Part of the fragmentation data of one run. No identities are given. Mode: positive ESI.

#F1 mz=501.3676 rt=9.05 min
high, 30-100%	501.367
mid, 10-30%	499.382
low, 0-10%	124.074 / 147.118 / 159.122 / 165.091 / 171.089 / 180.108 / 195.139 / 337.283 / 338.282 / 416.326 / 483.341 / 498.375

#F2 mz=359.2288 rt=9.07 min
high, 30-100%	359.227
mid, 10-30%	107.088 / 109.105 / 123.050 / 131.086 / 133.103 / 135.122 / 145.072 / 147.120
low, 0-10%	95.088 / 173.133 / 175.149 / 189.133 / 217.062

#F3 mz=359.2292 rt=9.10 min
high, 30-100%	359.228
mid, 10-30%	137.068 / 147.120 / 149.133 / 177.093 / 180.142 / 197.177 / 215.182 / 236.179 / 247.177 / 287.252 / 311.198 / 357.220 / 357.280

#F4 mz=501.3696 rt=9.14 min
high, 30-100%	501.369
mid, 10-30%	499.368
low, 0-10%	50.898 / 110.107 / 147.116 / 163.153 / 171.087 / 203.075 / 333.250 / 335.270 / 337.278 / 483.326 / 498.338 / 498.404

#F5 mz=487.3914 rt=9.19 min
high, 30-100%	487.391
low, 0-10%	119.090 / 125.069 / 131.090 / 149.098 / 165.099 / 187.151 / 189.131 / 211.156 / 225.165 / 249.160 / 381.789 / 453.347 / 485.345

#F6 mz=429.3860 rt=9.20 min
high, 30-100%	149.100 / 189.133
mid, 10-30%	150.104 / 175.118
low, 0-10%	119.094 / 135.123 / 145.063 / 161.100 / 165.094 / 174.109 / 177.100 / 190.135 / 203.150 / 411.377

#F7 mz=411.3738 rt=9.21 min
high, 30-100%	149.100 / 189.133
mid, 10-30%	155.078 / 174.112 / 175.118 / 190.136
low, 0-10%	119.089 / 135.087 / 150.106 / 173.090 / 188.126 / 189.165 / 203.146 / 411.371

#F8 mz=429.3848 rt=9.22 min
high, 30-100%	149.100 / 189.133
mid, 10-30%	145.065 / 150.104 / 175.116 / 203.151
low, 0-10%	107.089 / 116.035 / 121.103 / 135.085 / 159.120 / 191.112 / 280.274 / 427.289

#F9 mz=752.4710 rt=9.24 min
high, 30-100%	165.096 / 179.053 / 308.097
mid, 10-30%	162.025 / 233.065 / 309.103
low, 0-10%	107.086 / 155.075 / 180.053 / 205.125 / 245.061 / 291.075 / 427.367 / 428.372

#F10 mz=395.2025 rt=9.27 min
high, 30-100%	155.074
mid, 10-30%	95.052 / 99.049 / 125.063 / 127.077 / 135.120 / 147.119 / 156.077 / 173.087 / 173.134 / 187.161 / 190.084 / 256.199 / 379.325

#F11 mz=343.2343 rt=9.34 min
high, 30-100%	343.234
mid, 10-30%	116.075 / 121.132 / 137.130 / 140.086 / 148.124 / 149.135 / 152.101 / 175.150 / 192.111 / 216.080 / 253.135 / 283.224 / 287.243

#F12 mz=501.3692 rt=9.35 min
high, 30-100%	499.391 / 501.369
mid, 10-30%	337.280
low, 0-10%	107.086 / 177.171 / 180.111 / 201.170 / 263.163 / 270.256 / 277.182 / 299.076 / 415.331 / 445.285 / 483.368

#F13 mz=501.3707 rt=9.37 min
high, 30-100%	499.386 / 501.369
low, 0-10%	111.047 / 121.033 / 147.121 / 165.094 / 191.112 / 253.209 / 264.268 / 337.277 / 415.334 / 445.282 / 469.378 / 483.361

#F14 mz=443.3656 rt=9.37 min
high, 30-100%	149.101 / 165.095 / 180.106 / 299.146
mid, 10-30%	108.087 / 135.120 / 151.079 / 163.119 / 168.105 / 175.151 / 189.136 / 191.113 / 205.126 / 287.144

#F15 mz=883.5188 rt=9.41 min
high, 30-100%	180.107 / 299.147 / 591.332
mid, 10-30%	287.146 / 300.151 / 305.192 / 592.335
low, 0-10%	181.108 / 306.198 / 464.228 / 466.253 / 589.326 / 590.314 / 593.336

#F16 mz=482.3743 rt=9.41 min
high, 30-100%	165.095
mid, 10-30%	104.109 / 125.002 / 149.100 / 166.099 / 184.080 / 205.128 / 482.372
low, 0-10%	109.104 / 137.101 / 189.133 / 345.205 / 479.337 / 480.359

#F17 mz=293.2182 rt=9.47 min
high, 30-100%	293.216
mid, 10-30%	82.966 / 97.068 / 105.074 / 107.087 / 109.134 / 147.119 / 153.131 / 181.067 / 182.111 / 187.153 / 209.953 / 225.191 / 275.140

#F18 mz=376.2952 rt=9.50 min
high, 30-100%	123.048 / 376.296
mid, 10-30%	107.053 / 149.063 / 163.079 / 303.204
low, 0-10%	124.049 / 133.069 / 133.105 / 137.062 / 145.068 / 177.099 / 177.134 / 285.193

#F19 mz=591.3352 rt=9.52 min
high, 30-100%	180.107 / 299.147
mid, 10-30%	293.218 / 300.152 / 301.161
low, 0-10%	181.109 / 271.153 / 299.066 / 302.167 / 320.265 / 325.229 / 464.237 / 588.417 / 589.381

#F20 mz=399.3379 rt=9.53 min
high, 30-100%	137.064 / 177.096
mid, 10-30%	138.067 / 149.101 / 151.082 / 163.079 / 189.131 / 191.112
low, 0-10%	107.091 / 119.089 / 121.069 / 123.124 / 178.096 / 399.342

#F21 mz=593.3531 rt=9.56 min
high, 30-100%	180.107 / 301.164
mid, 10-30%	299.148 / 302.167
low, 0-10%	181.110 / 300.152

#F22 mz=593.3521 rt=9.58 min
high, 30-100%	180.107 / 301.164
mid, 10-30%	302.167
low, 0-10%	181.110 / 299.147

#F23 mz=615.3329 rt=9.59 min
high, 30-100%	202.089 / 315.178 / 343.238 / 345.251
mid, 10-30%	148.077 / 155.072 / 293.218 / 311.146 / 315.225 / 316.179 / 327.178 / 346.257 / 615.334
low, 0-10%	328.177

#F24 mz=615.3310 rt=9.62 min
high, 30-100%	202.089 / 315.177 / 343.232 / 345.247
mid, 10-30%	148.075 / 155.074 / 168.107 / 293.217 / 301.144 / 302.169 / 316.182 / 327.175 / 344.239 / 347.261

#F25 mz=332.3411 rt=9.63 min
high, 30-100%	240.276 / 332.341
mid, 10-30%	91.057 / 241.277
low, 0-10%	95.089 / 137.051 / 161.062 / 175.041 / 217.972 / 221.067 / 242.280 / 243.176 / 253.139 / 321.001

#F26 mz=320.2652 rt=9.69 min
high, 30-100%	320.264
mid, 10-30%	91.056 / 105.070 / 107.004 / 113.965 / 133.103 / 147.124 / 157.104 / 189.168 / 196.149 / 217.127 / 249.191 / 302.966 / 303.237

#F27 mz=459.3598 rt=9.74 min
high, 30-100%	149.100
mid, 10-30%	150.102 / 165.095
low, 0-10%	109.103 / 121.106 / 133.103 / 135.126 / 136.081 / 149.139 / 163.079 / 182.086 / 457.341

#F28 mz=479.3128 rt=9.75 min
high, 30-100%	149.100 / 165.095
mid, 10-30%	137.102 / 163.079 / 166.098
low, 0-10%	109.105 / 121.103 / 151.081 / 161.109 / 179.080 / 205.129 / 231.142 / 232.147 / 425.348

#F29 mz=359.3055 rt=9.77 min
high, 30-100%	107.089 / 109.104 / 121.104 / 133.105 / 135.120 / 149.136 / 163.153 / 177.168 / 195.143 / 359.305
mid, 10-30%	147.120 / 161.137 / 189.170 / 249.192

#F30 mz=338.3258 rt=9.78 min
high, 30-100%	268.307 / 323.284 / 338.325
mid, 10-30%	119.088 / 133.104 / 159.119 / 161.136 / 269.310
low, 0-10%	145.104 / 163.156 / 201.174 / 213.169 / 215.185 / 270.316

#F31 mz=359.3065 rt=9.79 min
high, 30-100%	107.089 / 109.105 / 121.105 / 133.106 / 135.121 / 149.137 / 163.152 / 195.143 / 359.305
mid, 10-30%	95.089 / 147.121 / 161.136 / 177.168 / 189.169

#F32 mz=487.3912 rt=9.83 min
high, 30-100%	487.392
mid, 10-30%	485.368
low, 0-10%	95.091 / 98.866 / 139.081 / 149.135 / 161.138 / 165.089 / 250.152 / 315.202 / 345.202 / 420.157 / 466.249 / 469.373

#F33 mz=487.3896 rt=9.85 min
high, 30-100%	487.392
mid, 10-30%	485.372
low, 0-10%	167.117 / 170.822 / 175.157 / 249.216 / 293.217 / 293.911 / 321.286 / 322.287 / 343.667 / 378.220 / 485.282 / 485.327

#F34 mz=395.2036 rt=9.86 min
high, 30-100%	155.074
mid, 10-30%	95.051 / 107.096 / 127.078 / 145.051 / 151.079 / 156.074 / 190.102 / 202.008 / 216.034 / 319.208 / 327.098 / 337.211 / 355.231

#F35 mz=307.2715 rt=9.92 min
high, 30-100%	149.100
mid, 10-30%	95.088 / 105.073 / 107.090 / 109.104 / 121.105 / 123.121 / 150.104 / 159.121 / 163.152
low, 0-10%	119.090 / 137.137 / 161.135 / 163.115

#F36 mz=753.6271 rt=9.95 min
high, 30-100%	359.306
mid, 10-30%	149.137 / 163.153 / 195.144 / 323.283 / 341.294 / 360.309
low, 0-10%	135.121 / 177.169 / 209.160 / 223.175 / 249.193 / 263.209 / 342.299

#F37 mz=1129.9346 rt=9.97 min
high, 30-100%	359.308
mid, 10-30%	341.295 / 360.310
low, 0-10%	149.137 / 195.144 / 223.175 / 245.234 / 249.193 / 263.208 / 323.283 / 342.298 / 361.312

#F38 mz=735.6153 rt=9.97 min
high, 30-100%	323.283 / 359.305
mid, 10-30%	135.121 / 149.138 / 163.153 / 177.169 / 195.144 / 245.235 / 249.193 / 341.296 / 360.309
low, 0-10%	151.150 / 205.167 / 263.209

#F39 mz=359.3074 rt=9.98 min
high, 30-100%	107.090 / 109.105 / 121.105 / 133.105 / 135.121 / 149.137 / 163.153 / 359.306
mid, 10-30%	95.089 / 147.121 / 175.153 / 177.168 / 195.144 / 249.193

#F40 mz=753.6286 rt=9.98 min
high, 30-100%	359.307
mid, 10-30%	149.137 / 195.144 / 323.284 / 341.295 / 360.310
low, 0-10%	135.121 / 163.153 / 177.169 / 181.128 / 209.161 / 223.176 / 249.192 / 263.208

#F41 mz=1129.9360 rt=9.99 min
high, 30-100%	359.308
mid, 10-30%	341.295 / 360.310
low, 0-10%	149.137 / 169.127 / 195.144 / 249.192 / 323.283 / 342.298 / 361.313

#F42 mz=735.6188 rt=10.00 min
high, 30-100%	359.306
mid, 10-30%	135.122 / 149.138 / 163.153 / 177.168 / 195.146 / 209.161 / 249.194 / 263.210 / 301.149 / 323.285 / 341.291 / 360.310 / 455.327

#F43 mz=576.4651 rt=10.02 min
high, 30-100%	301.150
mid, 10-30%	149.028 / 359.308 / 399.300
low, 0-10%	123.124 / 135.121 / 163.154 / 166.092 / 177.169 / 217.200 / 302.153 / 323.286 / 360.317 / 400.307

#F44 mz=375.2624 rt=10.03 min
high, 30-100%	147.122 / 375.262
mid, 10-30%	109.062 / 120.093 / 133.114 / 135.121 / 149.102 / 149.139 / 163.154 / 173.136 / 213.172 / 257.235 / 263.238 / 355.274

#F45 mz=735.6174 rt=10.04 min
high, 30-100%	359.306
mid, 10-30%	149.136 / 151.116 / 177.166 / 209.158 / 235.177 / 245.234 / 249.193 / 301.149 / 323.281 / 341.300 / 342.301 / 360.310 / 457.337

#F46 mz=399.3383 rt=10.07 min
high, 30-100%	105.072 / 107.089 / 109.104 / 121.105 / 135.121 / 147.122 / 149.137 / 163.153 / 175.154 / 189.170 / 195.142 / 213.172 / 323.283 / 359.306

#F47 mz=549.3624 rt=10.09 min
high, 30-100%	257.173
mid, 10-30%	180.107 / 258.176
low, 0-10%	229.177

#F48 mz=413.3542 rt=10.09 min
high, 30-100%	151.080 / 191.113
mid, 10-30%	152.084 / 177.096 / 205.128
low, 0-10%	123.084 / 135.084 / 135.118 / 149.099 / 149.133 / 165.096 / 176.092 / 179.113 / 192.116

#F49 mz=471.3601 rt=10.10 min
high, 30-100%	471.357
mid, 10-30%	107.091 / 155.013 / 165.098 / 187.153
low, 0-10%	105.074 / 133.107 / 135.117 / 145.105 / 217.160 / 321.287 / 357.201 / 453.351 / 469.345

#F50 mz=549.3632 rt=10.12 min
high, 30-100%	257.173
mid, 10-30%	180.108 / 258.176
low, 0-10%	229.176

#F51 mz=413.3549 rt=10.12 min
high, 30-100%	151.080
mid, 10-30%	149.100 / 152.083 / 177.097 / 191.112
low, 0-10%	109.106 / 123.084 / 135.087 / 165.093 / 187.149 / 189.100 / 192.118 / 205.130 / 395.345

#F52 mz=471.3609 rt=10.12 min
high, 30-100%	189.171 / 471.360
mid, 10-30%	109.104 / 123.123 / 133.103 / 135.121 / 137.100 / 149.135 / 155.014 / 165.101 / 185.142 / 187.151 / 201.171 / 437.359

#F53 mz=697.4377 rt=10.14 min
high, 30-100%	697.435
mid, 10-30%	361.283
low, 0-10%	121.104 / 155.072 / 213.116 / 315.183 / 321.255 / 323.271 / 327.245 / 362.283 / 366.285 / 378.251 / 405.270 / 694.464

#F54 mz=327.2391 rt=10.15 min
high, 30-100%	186.228 / 187.232 / 327.241
mid, 10-30%	105.071 / 145.106 / 152.038 / 164.122 / 168.093 / 191.185 / 206.166 / 219.168 / 255.138 / 285.051 / 285.189

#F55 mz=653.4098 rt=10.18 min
high, 30-100%	653.405
mid, 10-30%	351.269
low, 0-10%	169.110 / 180.106 / 320.230 / 327.241 / 331.192 / 333.254 / 345.250 / 345.259 / 349.286 / 353.272 / 375.115 / 650.444

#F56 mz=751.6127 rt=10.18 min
high, 30-100%	357.291 / 375.302
mid, 10-30%	339.279 / 358.295 / 359.305 / 376.306
low, 0-10%	135.122 / 147.121 / 161.138 / 175.154 / 181.128 / 195.143 / 321.269 / 340.282

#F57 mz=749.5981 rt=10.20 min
high, 30-100%	357.292
mid, 10-30%	339.280 / 358.295 / 375.303
low, 0-10%	135.121 / 147.122 / 149.137 / 161.138 / 175.153 / 195.144 / 321.268 / 340.283 / 359.301 / 376.306

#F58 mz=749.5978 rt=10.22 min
high, 30-100%	357.291
mid, 10-30%	339.280 / 358.294 / 375.302
low, 0-10%	135.121 / 147.121 / 149.137 / 161.138 / 175.154 / 229.166 / 321.268 / 340.282 / 359.299 / 376.305

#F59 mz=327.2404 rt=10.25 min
high, 30-100%	327.240
mid, 10-30%	91.060 / 95.086 / 105.068 / 123.123 / 135.120 / 145.107 / 149.024 / 186.224 / 225.183 / 271.700 / 303.816 / 313.288 / 325.229

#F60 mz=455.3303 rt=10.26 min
high, 30-100%	163.150 / 165.096 / 455.332
mid, 10-30%	107.091 / 133.107 / 135.121 / 147.120 / 177.173 / 189.177 / 201.171 / 203.186 / 215.154 / 215.189 / 411.339

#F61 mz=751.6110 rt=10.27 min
high, 30-100%	357.291 / 358.295
mid, 10-30%	161.137 / 339.279 / 359.303 / 375.302
low, 0-10%	135.120 / 147.120 / 175.152 / 181.127 / 195.146 / 321.267 / 340.280 / 341.289

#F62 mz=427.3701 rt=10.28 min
high, 30-100%	165.096
mid, 10-30%	149.101 / 166.100 / 205.128
low, 0-10%	95.089 / 109.105 / 121.108 / 137.102 / 150.105 / 151.080 / 163.081 / 177.097 / 187.119 / 191.112

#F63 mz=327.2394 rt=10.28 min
high, 30-100%	327.239
mid, 10-30%	95.089 / 107.088 / 121.103 / 186.227 / 189.176 / 325.223
low, 0-10%	45.985 / 93.076 / 105.072 / 149.024 / 169.107 / 174.112 / 246.073

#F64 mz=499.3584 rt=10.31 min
high, 30-100%	499.357
mid, 10-30%	335.267 / 481.347
low, 0-10%	160.083 / 166.099 / 186.075 / 187.078 / 317.254 / 336.270 / 480.334 / 482.350 / 483.349 / 497.337 / 497.371

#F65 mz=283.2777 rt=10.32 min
high, 30-100%	93.074 / 95.089 / 97.068 / 107.090 / 109.105 / 111.084 / 121.106 / 135.122 / 139.116 / 149.138 / 163.153
mid, 10-30%	97.105 / 125.101 / 177.170

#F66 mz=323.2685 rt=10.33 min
high, 30-100%	97.068 / 107.089 / 109.104 / 121.104 / 135.121 / 139.115 / 149.137 / 163.153 / 167.149 / 177.168 / 181.167 / 247.251 / 248.251 / 265.259

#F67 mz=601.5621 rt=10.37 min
high, 30-100%	247.251 / 265.262 / 283.274
mid, 10-30%	135.122 / 139.117 / 149.137 / 153.133 / 163.154 / 167.149 / 177.170 / 181.164 / 195.181 / 266.265 / 284.277

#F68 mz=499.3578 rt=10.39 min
high, 30-100%	335.269 / 499.357
mid, 10-30%	336.271 / 481.347 / 482.346
low, 0-10%	165.092 / 187.076 / 195.106 / 288.141 / 297.191 / 317.256 / 318.265 / 480.335 / 497.372

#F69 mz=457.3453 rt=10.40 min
high, 30-100%	165.097 / 457.344
mid, 10-30%	166.101
low, 0-10%	137.101

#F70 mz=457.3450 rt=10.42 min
high, 30-100%	165.097
mid, 10-30%	166.100 / 457.344
low, 0-10%	137.100 / 149.101

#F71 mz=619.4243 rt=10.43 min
high, 30-100%	323.266 / 619.425
mid, 10-30%	319.234
low, 0-10%	301.162 / 320.238 / 321.246 / 327.237 / 540.022 / 561.418

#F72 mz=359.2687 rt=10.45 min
high, 30-100%	109.105 / 121.104 / 359.264
mid, 10-30%	95.091 / 159.124 / 165.092 / 177.134 / 203.182 / 247.247 / 261.197 / 270.281 / 273.151 / 333.229 / 339.231

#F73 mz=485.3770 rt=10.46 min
high, 30-100%	485.377
mid, 10-30%	321.288
low, 0-10%	135.121 / 163.125 / 166.093 / 183.142 / 187.094 / 191.017 / 206.106 / 265.161 / 322.292 / 339.235 / 357.245 / 483.358

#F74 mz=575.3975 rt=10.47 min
high, 30-100%	575.397
mid, 10-30%	517.393
low, 0-10%	121.104 / 163.151 / 165.095 / 175.152 / 261.154 / 275.216 / 285.196 / 297.171 / 325.215 / 518.387 / 573.336 / 573.378

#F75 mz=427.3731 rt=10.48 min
high, 30-100%	165.096
mid, 10-30%	166.100
low, 0-10%	137.102 / 149.100 / 151.082 / 163.079 / 191.116 / 205.130

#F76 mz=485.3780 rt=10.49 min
high, 30-100%	485.375
mid, 10-30%	321.292
low, 0-10%	107.087 / 109.103 / 161.138 / 173.145 / 205.105 / 208.101 / 262.256 / 295.249 / 322.291 / 339.233 / 357.251 / 483.366

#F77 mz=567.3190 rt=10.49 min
high, 30-100%	567.318
low, 0-10%	103.045 / 323.267 / 435.268 / 479.261 / 480.266 / 494.283 / 508.301 / 509.305 / 510.312 / 537.272 / 538.274 / 549.302 / 552.294

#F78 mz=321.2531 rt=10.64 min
high, 30-100%	321.252
mid, 10-30%	107.090 / 109.105 / 113.061 / 135.124 / 139.115 / 149.138 / 157.106 / 165.099 / 173.139 / 193.130 / 194.124 / 201.168 / 305.256

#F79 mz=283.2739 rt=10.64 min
high, 30-100%	93.073 / 95.089 / 97.069 / 107.089 / 109.105 / 121.106 / 135.122 / 149.137 / 163.153
mid, 10-30%	105.074 / 111.084 / 139.117 / 153.131 / 247.253

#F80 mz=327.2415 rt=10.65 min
high, 30-100%	327.243
mid, 10-30%	107.090
low, 0-10%	117.124 / 123.127 / 131.084 / 133.106 / 143.088 / 166.174 / 167.087 / 201.123 / 202.131 / 205.180 / 226.223 / 253.130

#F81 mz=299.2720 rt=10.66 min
high, 30-100%	95.090 / 107.090 / 109.106 / 123.121 / 133.107 / 141.132 / 253.262
mid, 10-30%	105.074 / 119.090 / 135.121 / 147.122 / 161.138 / 235.251 / 245.234

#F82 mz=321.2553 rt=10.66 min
high, 30-100%	95.087 / 105.075 / 111.121 / 113.064 / 121.105 / 133.108 / 135.121 / 137.136 / 146.107 / 159.124 / 163.157 / 165.127 / 201.169 / 287.246

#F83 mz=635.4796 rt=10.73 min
high, 30-100%	321.252 / 337.219 / 355.228 / 373.241
mid, 10-30%	356.230 / 633.350 / 635.478
low, 0-10%	299.265 / 322.257 / 327.243 / 328.239 / 337.282 / 338.226 / 339.224

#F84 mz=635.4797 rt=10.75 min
high, 30-100%	321.251 / 337.217 / 355.228 / 373.238
mid, 10-30%	322.258 / 338.218 / 356.235 / 635.477
low, 0-10%	299.271 / 335.143 / 335.270 / 343.242 / 374.248 / 633.357

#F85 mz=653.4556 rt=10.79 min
high, 30-100%	215.064 / 271.094 / 289.098 / 299.126 / 321.253 / 353.188 / 355.192 / 356.195 / 371.201 / 373.203 / 375.198 / 653.449
mid, 10-30%	370.205 / 374.205

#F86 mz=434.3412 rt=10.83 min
high, 30-100%	137.064 / 151.081 / 165.099 / 177.096 / 191.115 / 321.253 / 434.342
mid, 10-30%	152.086 / 159.003 / 199.032 / 205.131 / 302.259 / 374.207 / 432.375

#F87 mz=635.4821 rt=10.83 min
high, 30-100%	321.253 / 337.216 / 355.232 / 633.351 / 633.442
mid, 10-30%	180.102 / 322.252 / 327.241 / 335.138 / 339.210 / 339.261 / 356.223 / 361.286 / 373.238

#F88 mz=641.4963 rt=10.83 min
high, 30-100%	301.152 / 343.234 / 344.238
mid, 10-30%	121.070 / 125.103 / 168.109 / 321.254 / 327.243 / 341.226 / 345.244 / 347.265 / 349.282 / 361.283 / 639.422

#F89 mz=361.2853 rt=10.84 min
high, 30-100%	361.287
mid, 10-30%	98.978 / 119.094 / 123.119 / 163.149 / 189.131 / 198.139 / 321.248
low, 0-10%	95.089 / 140.085 / 143.107 / 262.910 / 263.216 / 283.173

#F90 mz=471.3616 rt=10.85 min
high, 30-100%	471.362
mid, 10-30%	321.289
low, 0-10%	135.126 / 164.018 / 179.145 / 180.109 / 203.048 / 213.094 / 321.327 / 322.292 / 337.221 / 468.325 / 469.336 / 469.370

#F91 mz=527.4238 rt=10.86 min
high, 30-100%	189.126 / 198.135 / 358.277 / 358.780 / 377.250
mid, 10-30%	98.977 / 113.085 / 165.135 / 168.120 / 199.132 / 201.902 / 207.142 / 335.241 / 359.275

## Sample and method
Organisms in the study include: Homo sapiens, Rattus norvegicus
Acquired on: maXis
Preparation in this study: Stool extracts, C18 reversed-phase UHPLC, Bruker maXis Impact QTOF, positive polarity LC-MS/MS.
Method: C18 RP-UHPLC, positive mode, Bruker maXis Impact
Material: stool
Dataset: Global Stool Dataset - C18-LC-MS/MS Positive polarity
